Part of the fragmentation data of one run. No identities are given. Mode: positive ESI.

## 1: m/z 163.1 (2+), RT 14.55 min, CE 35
+++ 33-100%:
116.9 135.0 144.9
++ 8-33%:
96.8 106.9 126.9
+ 0-8%:
84.9 88.9 98.9 102.9 114.9 120.9 134.4

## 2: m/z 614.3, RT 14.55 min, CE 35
+++ 33-100%:
443.3
++ 8-33%:
306.3 332.1 362.4 479.8 485.1 523.9
+ 0-8%:
242.5 256.1 307.4 392.2 416.2 434.1 522.2 525.8 542.0 596.2 598.0

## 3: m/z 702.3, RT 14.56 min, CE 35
+++ 33-100%:
439.0 451.4 459.3 511.0 519.4
++ 8-33%:
258.7 473.2 505.8

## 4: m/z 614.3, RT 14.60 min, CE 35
+++ 33-100%:
443.3
+ 0-8%:
223.7 266.2 306.0 306.7 308.4 332.2 392.1 441.1 452.1 531.8 567.6

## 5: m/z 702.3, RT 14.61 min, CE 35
+++ 33-100%:
359.9 530.5 539.9 684.2
++ 8-33%:
418.4 465.0 522.1 545.4 567.3 573.4 666.5
+ 0-8%:
402.3

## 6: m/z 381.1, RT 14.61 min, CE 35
+++ 33-100%:
200.9 253.1 364.1
++ 8-33%:
201.8 219.1 220.0 235.2 251.0 252.1 290.3
+ 0-8%:
203.9 210.6 217.0 232.9 272.2 308.0 338.2 346.1

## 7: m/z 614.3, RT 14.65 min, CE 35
+++ 33-100%:
443.2
++ 8-33%:
485.2
+ 0-8%:
199.1 222.8 272.2 285.7 307.2 347.5 362.1 386.2 393.3 432.3 434.2 455.3 553.3 570.3 596.2

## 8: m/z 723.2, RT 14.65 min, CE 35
+++ 33-100%:
427.1 551.6 561.0 631.4 656.5 686.4 687.4
++ 8-33%:
440.3

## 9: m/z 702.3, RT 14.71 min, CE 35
+++ 33-100%:
223.2 233.1 408.1 493.4 520.1 618.0 683.9 684.5
++ 8-33%:
325.0 360.2 397.4 409.6 462.8 557.0

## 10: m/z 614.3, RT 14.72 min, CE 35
+++ 33-100%:
443.2
++ 8-33%:
485.1
+ 0-8%:
246.4 272.1 276.0 307.5 309.8 355.0 361.2 362.0 415.9 452.1 465.0 500.1 523.0 539.0 559.1 569.8

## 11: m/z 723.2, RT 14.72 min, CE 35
+++ 33-100%:
377.3 381.3 399.3 441.1 530.2 624.7 663.6

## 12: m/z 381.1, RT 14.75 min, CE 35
+++ 33-100%:
200.8 218.9 251.0 290.2
++ 8-33%:
233.0 252.1
+ 0-8%:
130.0 197.8 210.0 215.9 234.1 247.1 291.1 321.2 327.2 362.3 363.2

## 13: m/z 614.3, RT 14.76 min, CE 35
+++ 33-100%:
443.3
++ 8-33%:
272.7 479.8 485.2 597.3
+ 0-8%:
307.7 353.2 362.6 391.9 399.2 407.6 410.2 434.3 452.3 498.3 542.9 560.1 585.9

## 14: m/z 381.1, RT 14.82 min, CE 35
+++ 33-100%:
201.0 219.0 251.0 290.4
++ 8-33%:
217.3 233.0 252.1 291.0 362.8
+ 0-8%:
148.0 187.1 217.9 234.2 289.1 295.2 302.8 325.2 336.1

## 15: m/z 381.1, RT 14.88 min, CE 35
+++ 33-100%:
201.1 219.1 251.0 290.3
++ 8-33%:
233.1 234.0 251.9 291.1 362.9
+ 0-8%:
159.1 210.0 216.1 218.4 273.1 302.9 327.9 333.1 337.1

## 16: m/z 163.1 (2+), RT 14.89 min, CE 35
+++ 33-100%:
116.9 134.9 144.9
++ 8-33%:
96.9 102.8 107.0 126.9
+ 0-8%:
84.8 88.9 99.0 114.9 121.0 133.0

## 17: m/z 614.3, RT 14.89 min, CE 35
+++ 33-100%:
443.1
++ 8-33%:
362.2 434.0 443.9 452.1 479.9
+ 0-8%:
221.1 288.0 307.5 392.1 410.3 435.9 485.0 494.0 516.0 517.1 596.1

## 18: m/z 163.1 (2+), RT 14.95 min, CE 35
+++ 33-100%:
116.9 134.9 145.0
++ 8-33%:
96.9 106.9 126.9
+ 0-8%:
84.9 88.9 98.8 102.7 114.8 121.0

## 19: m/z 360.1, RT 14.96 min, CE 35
+++ 33-100%:
325.2 326.0 343.1 343.9
++ 8-33%:
248.3 271.0 290.1 315.2
+ 0-8%:
129.0 180.2 259.2 260.1 275.8 277.7 289.1 307.6 333.3 341.1

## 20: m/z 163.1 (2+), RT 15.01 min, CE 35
+++ 33-100%:
116.9 134.9 144.9
++ 8-33%:
96.9 107.0 126.9
+ 0-8%:
84.8 88.9 98.8 102.9 114.9 120.9

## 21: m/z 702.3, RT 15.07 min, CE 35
+++ 33-100%:
269.1 684.4 702.3
++ 8-33%:
395.1 411.0 458.2 465.0 521.7 527.4 540.3 544.2 553.4 567.7
+ 0-8%:
265.2 537.0 685.3

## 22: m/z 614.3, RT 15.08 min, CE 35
+++ 33-100%:
443.2
++ 8-33%:
479.6
+ 0-8%:
287.7 331.9 336.0 399.4 434.0 485.2 567.8 577.9 596.2

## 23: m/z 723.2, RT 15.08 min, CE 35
+++ 33-100%:
246.9 397.4 560.9
++ 8-33%:
369.2 440.9 523.6 543.1 648.2 677.3 723.5

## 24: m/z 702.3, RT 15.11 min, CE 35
+++ 33-100%:
470.2 519.7 540.4 573.2 684.2
++ 8-33%:
336.1 351.0 465.2 495.2 503.3 522.3 567.8 606.3
+ 0-8%:
491.4

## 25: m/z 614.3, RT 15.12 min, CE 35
+++ 33-100%:
443.3
++ 8-33%:
272.2 362.3
+ 0-8%:
253.4 306.4 352.9 413.4 434.2 456.1 462.1 494.0 524.4 565.4 568.5 581.4

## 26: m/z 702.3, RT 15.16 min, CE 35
+++ 33-100%:
684.3
++ 8-33%:
457.3 553.0 666.5
+ 0-8%:
539.8 611.3

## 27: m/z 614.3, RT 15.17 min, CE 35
+++ 33-100%:
443.2
++ 8-33%:
353.4 362.3 365.0 416.4 436.0 479.9 481.0 485.4 508.2
+ 0-8%:
331.9 388.2 415.1 422.1 423.0 423.9 433.8 590.6

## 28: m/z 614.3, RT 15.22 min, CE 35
+++ 33-100%:
443.2
++ 8-33%:
433.9 485.5
+ 0-8%:
283.1 374.0 410.4 505.6 551.6 561.2 584.4

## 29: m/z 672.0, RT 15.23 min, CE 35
+++ 33-100%:
333.3 479.4 567.3
++ 8-33%:
281.2 347.3 356.1 492.0 573.3 581.4 601.2
+ 0-8%:
480.0

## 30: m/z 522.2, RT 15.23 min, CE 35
+++ 33-100%:
289.0 325.2 342.9 503.8
++ 8-33%:
162.8 229.3 270.3 276.5 283.4 310.3 315.4 353.1 360.3 387.6 423.9 477.1 486.8 504.5

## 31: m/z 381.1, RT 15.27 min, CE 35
+++ 33-100%:
201.0 218.9 251.0 290.1 362.8
++ 8-33%:
233.1 234.0 252.0 281.3 291.0 317.2 337.2
+ 0-8%:
210.0 215.9 318.7 331.1 336.5 357.1

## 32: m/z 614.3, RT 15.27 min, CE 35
+++ 33-100%:
443.2
++ 8-33%:
444.0
+ 0-8%:
221.1 262.7 272.1 302.1 306.7 333.6 347.2 366.1 431.9 433.2 479.2 485.4 505.9 578.7

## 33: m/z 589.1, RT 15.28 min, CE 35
+++ 33-100%:
409.0 427.1
++ 8-33%:
277.0 306.9 336.9 367.0 391.1 397.1 544.0
+ 0-8%:
288.9 319.1 373.1 396.5 545.2 570.7 571.3

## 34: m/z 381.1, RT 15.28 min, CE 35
+++ 33-100%:
201.0 202.0 216.0 219.2 220.1 253.1 254.0 338.1 364.2
++ 8-33%:
200.0 218.0 229.9 234.1 242.0 252.2 290.6 291.8 308.4

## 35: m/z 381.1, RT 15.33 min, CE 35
+++ 33-100%:
200.9 218.9 251.1 290.1 291.0 336.9 362.7
++ 8-33%:
233.0 233.9 235.4 252.2 345.2 371.7
+ 0-8%:
216.4 261.4 308.3 319.0 320.8

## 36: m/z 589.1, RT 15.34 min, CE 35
+++ 33-100%:
409.1 427.0
++ 8-33%:
276.9 306.9 337.0 366.9 391.1 397.0
+ 0-8%:
319.1 373.1 382.0 383.0 395.7 408.1 425.9 544.1 545.1 571.0

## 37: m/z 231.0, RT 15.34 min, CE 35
+++ 33-100%:
195.0 212.9
++ 8-33%:
153.1 167.2 168.9 183.0 185.1 203.2
+ 0-8%:
96.9 124.9 127.0 141.1 142.2 143.1 145.0 170.9 177.1 184.5

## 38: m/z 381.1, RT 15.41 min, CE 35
+++ 33-100%:
200.9 219.0 251.1 363.1
++ 8-33%:
233.9 252.1 290.2 291.0 335.4 336.9 345.1
+ 0-8%:
205.0 216.9 232.9 247.1 300.0 321.2 321.8

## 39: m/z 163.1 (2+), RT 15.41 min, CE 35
+++ 33-100%:
116.9 134.9 144.9
++ 8-33%:
96.9 107.0 127.0
+ 0-8%:
84.9 89.0 99.0 102.9 114.9 120.9 133.0

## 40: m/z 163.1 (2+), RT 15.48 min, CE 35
+++ 33-100%:
116.9 144.9
++ 8-33%:
96.8 106.9 114.8 126.8 134.9
+ 0-8%:
84.8 88.9 98.9 102.9 121.0

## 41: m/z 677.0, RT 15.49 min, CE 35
+++ 33-100%:
495.0
++ 8-33%:
321.1 595.6
+ 0-8%:
377.4 470.4 485.2 515.4 615.3 641.4

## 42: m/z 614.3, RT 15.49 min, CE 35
+++ 33-100%:
443.3
++ 8-33%:
307.4 365.2 452.0 577.4 597.2
+ 0-8%:
282.9 310.2 329.8 349.4 359.3 433.9 463.9 480.1 516.0 521.6 527.2 569.1

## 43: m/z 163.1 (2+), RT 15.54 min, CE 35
+++ 33-100%:
117.0 144.8
++ 8-33%:
96.9 107.0 127.0 134.8
+ 0-8%:
80.9 84.8 88.9 98.9 102.8 115.0 120.9

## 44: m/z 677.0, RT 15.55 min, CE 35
+++ 33-100%:
495.1
++ 8-33%:
381.0 452.9 485.0 514.4 635.5 641.0
+ 0-8%:
515.4 543.1

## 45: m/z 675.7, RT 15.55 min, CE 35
+++ 33-100%:
306.9 443.4 500.2
++ 8-33%:
452.7 495.0 513.0

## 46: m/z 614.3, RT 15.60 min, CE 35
+++ 33-100%:
362.2 422.1 433.8 443.3 479.9 608.8
++ 8-33%:
299.9 306.4 307.6 309.1 366.2 426.3 452.1 499.1 596.0 598.7
+ 0-8%:
349.5 569.5

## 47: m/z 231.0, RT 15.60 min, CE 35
+++ 33-100%:
212.9
++ 8-33%:
182.9 185.0 195.0 203.0
+ 0-8%:
141.0 141.9 148.9 152.9 154.9 157.1 164.8 166.9 168.9 171.0 184.3 189.0 201.0

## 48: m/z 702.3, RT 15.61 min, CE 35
+++ 33-100%:
431.0 451.3 482.9 537.3 684.5
++ 8-33%:
309.1 382.6 449.5 479.7 511.9

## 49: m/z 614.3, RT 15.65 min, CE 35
+++ 33-100%:
443.2
++ 8-33%:
306.3 307.3 366.3 432.0 434.0
+ 0-8%:
177.2 223.3 279.2 308.4 333.6 452.2 483.4 494.2 525.3 552.5 569.9 598.0

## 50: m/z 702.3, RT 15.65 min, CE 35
+++ 33-100%:
325.2 360.0 566.8 573.0 641.9 674.6 684.0
++ 8-33%:
292.4 657.1

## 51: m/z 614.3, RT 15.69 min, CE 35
+++ 33-100%:
443.2
++ 8-33%:
353.2
+ 0-8%:
344.5 345.8 366.2 410.4 412.6 422.2 434.0 477.7 479.9 481.8 506.2 510.1 596.0 597.4

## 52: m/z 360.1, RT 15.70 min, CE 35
+++ 33-100%:
325.8 343.1 343.9
++ 8-33%:
248.2 271.0 289.8
+ 0-8%:
126.5 180.0 195.2 255.2 277.8 285.0 297.2 299.1 307.7 315.0 317.3 341.1

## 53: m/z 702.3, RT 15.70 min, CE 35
+++ 33-100%:
334.2 521.5 531.2 611.1 685.6
++ 8-33%:
547.4 684.2

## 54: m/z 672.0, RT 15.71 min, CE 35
+++ 33-100%:
266.3 397.2 479.1 480.1 510.6 581.0 612.7 654.3 671.9
++ 8-33%:
450.0 482.3 491.3 492.0 503.5 537.9 547.6 573.0 614.6

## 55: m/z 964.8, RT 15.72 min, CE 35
+++ 33-100%:
572.9

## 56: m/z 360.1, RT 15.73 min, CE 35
+++ 33-100%:
325.8 343.2 343.8
++ 8-33%:
271.0 290.1 307.7
+ 0-8%:
146.0 260.0 266.3 277.6 280.1 289.4 298.9 301.1 311.0 317.3 333.3 335.0

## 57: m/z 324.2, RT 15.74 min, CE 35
+++ 33-100%:
268.2
+ 0-8%:
212.1

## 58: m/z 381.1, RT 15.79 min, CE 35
+++ 33-100%:
201.0 218.9 251.0 290.5 337.1 363.2
++ 8-33%:
233.1 252.0 336.2 362.5
+ 0-8%:
147.9 215.9 219.5 256.8 291.1 319.3 325.5 340.1

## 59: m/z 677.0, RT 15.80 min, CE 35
+++ 33-100%:
423.2 484.9 494.9 528.5 659.1
++ 8-33%:
514.9 543.1 545.3 551.3 557.2 579.2
+ 0-8%:
473.3 587.3

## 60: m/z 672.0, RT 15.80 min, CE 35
+++ 33-100%:
329.9 464.0 480.2 493.8 537.0 537.9 565.6
++ 8-33%:
287.8 397.1 468.5 491.8 613.0 625.8 654.1 655.5

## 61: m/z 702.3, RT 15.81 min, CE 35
+++ 33-100%:
683.8
++ 8-33%:
264.3 314.0 475.9 540.3 684.6

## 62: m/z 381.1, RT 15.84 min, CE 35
+++ 33-100%:
201.0 219.0 251.0
++ 8-33%:
215.8 233.0 252.1 289.9 290.7 337.0 362.8
+ 0-8%:
147.9 210.3 234.1 275.2 284.2 335.1 345.1 363.5

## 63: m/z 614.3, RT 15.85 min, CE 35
+++ 33-100%:
443.3
++ 8-33%:
307.5 349.3 434.3 480.0 523.8 597.5
+ 0-8%:
271.1 321.0 336.2 366.1 373.9 431.7 464.2 539.6

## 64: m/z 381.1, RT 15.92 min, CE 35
+++ 33-100%:
201.0 218.9 251.1
++ 8-33%:
233.0 234.1 252.1 290.4 291.0 337.1 344.9 363.1
+ 0-8%:
147.9 216.2 235.1 299.1 321.1 335.1 362.2

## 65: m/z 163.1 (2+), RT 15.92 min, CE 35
+++ 33-100%:
116.9 144.9
++ 8-33%:
96.9 107.0 126.8 134.9
+ 0-8%:
84.9 88.9 99.0 102.9 104.9 114.9 121.0

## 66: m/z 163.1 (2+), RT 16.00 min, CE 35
+++ 33-100%:
116.9 134.9 144.8
++ 8-33%:
106.9 126.9
+ 0-8%:
84.9 89.0 90.9 96.9 99.0 102.8 114.9 120.9

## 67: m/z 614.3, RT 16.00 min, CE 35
+++ 33-100%:
272.1 308.4 434.1 443.2 479.8
++ 8-33%:
215.7 243.0 309.2 346.7 360.3 374.0 436.1 463.0 463.9 505.9 508.2 560.4 596.0

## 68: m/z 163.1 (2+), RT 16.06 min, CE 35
+++ 33-100%:
116.9 144.8
++ 8-33%:
96.8 106.9 126.9 134.9
+ 0-8%:
84.8 88.9 99.0 103.0 114.8

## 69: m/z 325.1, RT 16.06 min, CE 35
+++ 33-100%:
269.2 270.2 290.1
++ 8-33%:
254.1 268.2 272.1 289.5 307.9
+ 0-8%:
144.9 163.9 212.1 215.2 235.7 248.1 259.4 260.2 280.1 308.9

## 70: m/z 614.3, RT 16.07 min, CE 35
+++ 33-100%:
443.1
++ 8-33%:
307.5 402.2 426.1 480.2 516.5 568.7
+ 0-8%:
310.0 405.8 455.2 470.0

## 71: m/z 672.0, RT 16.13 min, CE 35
+++ 33-100%:
343.7 353.3 494.3 510.1 573.7 612.5 641.6 653.7 658.0

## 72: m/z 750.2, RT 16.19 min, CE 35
+++ 33-100%:
594.2 653.4
++ 8-33%:
291.8 405.9

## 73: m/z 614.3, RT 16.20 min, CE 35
+++ 33-100%:
443.3
++ 8-33%:
479.8 505.6 522.6 567.7 598.6
+ 0-8%:
371.0 436.1 524.0 541.6 569.4 596.3

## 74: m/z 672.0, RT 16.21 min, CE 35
+++ 33-100%:
313.0 442.9 481.0 555.0 567.1 568.2 613.5
++ 8-33%:
346.3 374.1 492.0 537.3 611.5

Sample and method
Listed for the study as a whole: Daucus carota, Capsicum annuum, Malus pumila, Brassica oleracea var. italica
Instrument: LTQ-FT (Thermo Fisher Scientific)
This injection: organism: Malus pumila; isolate: KDRI2022_SE62_KP001; tissue: fruit
Data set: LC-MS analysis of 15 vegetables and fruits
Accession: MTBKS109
